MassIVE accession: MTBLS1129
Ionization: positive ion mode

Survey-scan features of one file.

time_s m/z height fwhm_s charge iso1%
488 184.072 9.4e3 23 - -
488 258.136 2.6e3 5 - -
488 750.539 2.5e3 43 - -
488 741.533 2.3e3 5 - -
488 550.425 2.0e3 20 - -
488 185.115 5.6e3 197 - -
488 271.154 2.7e3 3 - -
488 864.508 2.2e3 21 - -
488 834.596 6.8e3 14 - -
488 835.664 6.0e3 32 - -
488 890.528 2.5e3 13 - -
489 538.342 7.0e3 74 - -
489 774.541 6.0e3 22 - -
489 236.070 5.3e3 10 - -
489 872.535 3.9e3 14 1 44
489 846.522 3.1e3 11 - -
489 896.544 2.2e3 9 - -
489 766.544 5.4e3 18 - -
489 380.208 4.7e3 3 1 24
489 400.304 4.4e3 97 - -
489 265.253 3.2e3 3 - -
489 791.540 3.0e3 12 - -
489 158.153 2.8e3 83 - -
489 608.464 2.1e3 9 - -
489 553.312 2.0e3 22 - -
489 441.298 2.0e3 20 - -
489 414.271 3.2e3 33 - -
490 831.560 2.3e3 5 - -
490 354.284 7.5e3 62 1 22
491 770.500 4.8e3 25 - -
491 474.271 2.2e3 2 - -
491 480.548 2.5e3 3 - -
491 167.991 2.4e3 23 - -
491 280.095 4.1e3 11 - -
491 844.522 2.5e3 21 - -
491 195.156 2.4e3 86 - -
491 473.368 2.3e3 2 - -
491 445.335 4.4e3 57 - -
491 230.141 3.0e3 4 - -
491 365.132 2.0e3 8 - -
492 681.575 6.0e3 3 1 42
492 560.418 3.9e3 6 - -
493 651.565 6.4e3 3 1 37
493 834.600 5.4e3 3 - -
493 339.288 3.6e3 9 - -
493 230.138 3.0e3 6 - -
493 383.203 9.6e3 26 - -
493 280.098 4.5e3 2 - -
493 762.604 3.2e3 12 - -
493 604.438 2.9e3 11 - -
494 748.525 7.6e3 12 1 38
494 148.086 4.8e3 68 - -
494 677.575 2.5e3 4 - -
494 199.036 2.0e3 3 - -
494 496.376 3.7e3 3 - -
494 771.499 2.1e3 29 - -
494 399.249 3.8e3 36 - -
494 327.199 2.5e3 30 - -
495 719.627 1.2e4 3 1 41
495 421.233 2.7e3 80 - -
495 604.444 2.5e3 3 - -
495 236.073 5.3e3 11 - -
495 239.145 2.1e3 3 - -
496 516.386 5.7e3 19 - -
496 283.172 2.0e3 2 - -
496 189.113 4.3e3 162 - -
496 450.291 8.1e3 95 - -
496 748.526 7.5e3 11 - -
496 913.526 2.6e3 24 - -
497 561.417 2.1e3 14 - -
497 271.151 2.5e3 4 - -
497 494.564 8.6e3 4 1 33
497 230.141 3.2e3 5 - -
497 517.395 2.2e3 3 - -
497 336.325 5.2e3 4 1 23
498 749.530 3.2e3 10 - -
498 762.588 2.6e3 3 - -
498 236.070 5.7e3 6 1 15
498 568.424 2.3e3 3 1 54
498 473.264 3.9e3 5 1 23
498 846.527 2.8e3 10 - -
498 429.336 2.5e3 27 - -
499 568.430 2.2e3 3 1 57
499 171.151 2.1e3 5 - -
499 844.530 2.0e3 3 - -
499 217.104 9.3e3 31 - -
499 633.146 2.3e3 3 1 61
500 190.106 3.4e3 12 - -
500 280.095 4.6e3 11 - -
500 568.567 3.8e3 4 1 36
500 640.588 2.6e3 4 1 50
500 605.550 2.5e3 8 - -
500 152.118 2.4e3 9 - -
500 359.241 6.4e3 53 - -
501 149.081 5.8e3 124 - -
501 245.099 2.8e3 21 - -
501 247.167 6.1e3 70 - -
501 384.310 3.6e3 19 - -
501 414.270 2.1e3 9 - -
501 610.577 4.4e3 4 1 38
501 790.562 3.4e3 9 - -
502 272.156 2.5e3 5 - -
502 339.345 2.4e3 8 - -
502 792.567 2.1e3 7 - -
502 357.137 8.1e3 84 - -
502 312.090 4.4e3 4 1 22
502 230.138 3.2e3 2 - -
502 271.158 2.6e3 3 - -
502 239.149 2.2e3 6 - -
502 604.435 2.2e3 5 - -
502 341.304 2.8e3 4 - -
502 718.567 2.7e3 3 - -
503 171.147 2.3e3 16 - -
503 355.067 2.1e3 3 - -
503 229.139 8.2e3 23 - -
503 633.151 5.3e3 3 1 62
503 204.124 2.4e3 48 - -
504 239.145 2.0e3 6 - -
504 762.587 2.4e3 7 - -
504 677.555 2.1e3 9 1 37
505 158.963 2.4e3 48 - -
505 110.071 7.6e3 180 - -
505 236.073 5.7e3 7 1 15
505 218.151 3.0e3 11 - -
506 176.118 2.4e3 162 - -
506 174.100 2.0e3 40 - -
506 406.264 6.2e3 22 - -
506 820.609 3.9e3 3 1 50
506 175.097 2.5e3 14 - -
506 353.143 2.3e3 79 - -
507 139.096 2.4e3 37 - -
507 776.587 8.7e3 3 1 28
507 166.106 7.3e3 29 - -
507 171.150 2.4e3 5 - -
507 781.546 4.0e3 4 - -
508 292.113 2.2e3 43 - -
508 280.095 3.8e3 3 - -
508 362.244 2.4e3 3 - -
508 737.514 6.2e3 5 1 38
508 136.021 4.5e3 171 - -
508 721.641 3.2e3 4 1 48
508 271.151 2.7e3 9 - -
508 191.128 2.2e3 70 - -
508 835.598 2.2e3 3 - -
508 551.329 2.2e3 10 1 38
509 693.489 1.1e4 4 1 38
509 607.393 4.1e3 7 1 52
509 164.117 3.2e3 29 - -
510 604.442 2.0e3 4 - -
510 522.595 1.2e4 4 1 36
510 672.537 2.6e3 4 1 49
510 312.329 9.1e3 2 - -
510 316.930 5.0e3 2 - -
510 132.055 3.9e3 2 - -
510 382.317 2.6e3 26 - -
510 122.096 2.0e3 13 - -
511 315.181 2.5e3 11 - -
511 362.237 2.3e3 6 - -
511 701.408 2.0e3 10 - -
511 425.214 7.3e3 60 - -
511 199.188 6.0e3 50 - -
511 354.282 5.8e3 25 - -
511 766.540 5.5e3 13 - -
511 834.597 5.4e3 24 1 45
511 471.333 5.4e3 6 - -
511 628.514 5.3e3 4 1 37
511 540.462 1.0e4 4 1 33
511 584.487 9.2e3 4 1 33
511 512.428 8.8e3 4 1 32
511 427.304 7.6e3 75 - -
511 516.391 3.8e3 3 - -
511 820.523 3.7e3 15 - -
511 718.540 3.0e3 14 - -
511 740.527 3.0e3 20 - -
511 468.405 2.4e3 4 - -
512 744.554 7.5e3 19 1 41
512 359.243 5.9e3 2 - -
512 516.384 3.6e3 7 - -
512 229.139 8.3e3 12 - -
512 236.073 5.1e3 8 - -
512 280.095 4.0e3 19 - -
512 152.118 2.4e3 31 - -
512 767.542 2.1e3 12 - -
512 171.152 2.0e3 7 - -
513 770.569 2.5e3 12 - -
513 915.541 2.4e3 13 1 51
513 904.472 2.0e3 18 1 68
513 889.525 5.9e3 18 1 49
513 856.575 2.7e3 37 1 47
513 560.410 2.8e3 16 - -
514 872.535 3.5e3 16 1 55
514 359.238 6.0e3 4 1 20
514 164.116 3.1e3 5 - -
514 245.099 2.5e3 17 - -
514 230.141 3.0e3 7 - -
515 383.203 4.2e3 32 - -
515 638.605 3.1e3 5 1 48
515 436.343 2.2e3 3 - -
515 149.023 1.3e4 4 - -
515 429.240 8.7e3 3 1 23
